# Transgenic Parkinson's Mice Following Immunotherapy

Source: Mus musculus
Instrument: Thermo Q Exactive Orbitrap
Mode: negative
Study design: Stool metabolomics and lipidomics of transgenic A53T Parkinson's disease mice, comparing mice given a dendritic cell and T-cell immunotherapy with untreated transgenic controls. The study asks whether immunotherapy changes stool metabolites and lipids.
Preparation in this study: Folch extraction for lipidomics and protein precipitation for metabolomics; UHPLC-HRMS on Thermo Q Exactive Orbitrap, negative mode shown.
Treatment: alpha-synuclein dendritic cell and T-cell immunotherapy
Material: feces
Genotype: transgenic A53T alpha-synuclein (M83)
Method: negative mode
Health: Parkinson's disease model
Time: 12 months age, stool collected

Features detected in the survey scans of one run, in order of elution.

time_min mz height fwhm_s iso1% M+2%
6.22 384.873 1.4e4 3 - -
6.22 871.821 1.4e4 7 - -
6.23 248.922 4.2e4 10 - -
6.23 1013.812 1.6e4 33 - -
6.24 990.865 1.4e4 11 - -
6.24 986.869 2.4e4 12 - -
6.24 249.006 1.7e4 4 - -
6.26 458.364 1.9e4 3 - -
6.26 798.817 1.6e4 29 - -
6.29 384.867 1.8e4 3 - -
6.33 248.932 1.8e4 4 - -
6.35 226.969 1.8e4 23 - -
6.37 411.385 2.1e4 5 - -
6.38 747.005 3.0e4 41 - -
6.38 384.853 2.0e4 3 - -
6.39 248.993 3.4e4 3 - -
6.39 384.866 2.4e4 3 - -
6.39 672.835 1.4e4 5 - -
6.40 782.520 3.9e4 6 46 -
6.40 520.799 3.2e4 5 - -
6.40 734.987 2.3e4 57 - -
6.40 673.540 1.7e4 4 - -
6.40 384.826 1.5e4 2 - -
6.40 668.067 2.1e4 39 - -
6.40 593.087 1.8e4 38 - -
6.40 605.071 1.4e4 7 - -
6.41 713.044 6.9e4 48 - -
6.41 706.431 5.2e4 5 37 -
6.41 249.001 2.9e4 2 - -
6.41 745.009 2.8e4 34 - -
6.41 669.062 2.6e4 10 - -
6.41 792.983 1.9e4 50 - -
6.41 656.839 1.6e4 5 - -
6.41 533.089 1.6e4 56 - -
6.41 712.050 1.6e4 50 - -
6.41 716.044 1.4e4 39 - -
6.42 763.018 4.6e4 46 - -
6.42 599.080 3.6e4 47 - -
6.42 732.990 3.0e4 65 - -
6.42 647.056 2.5e4 8 - -
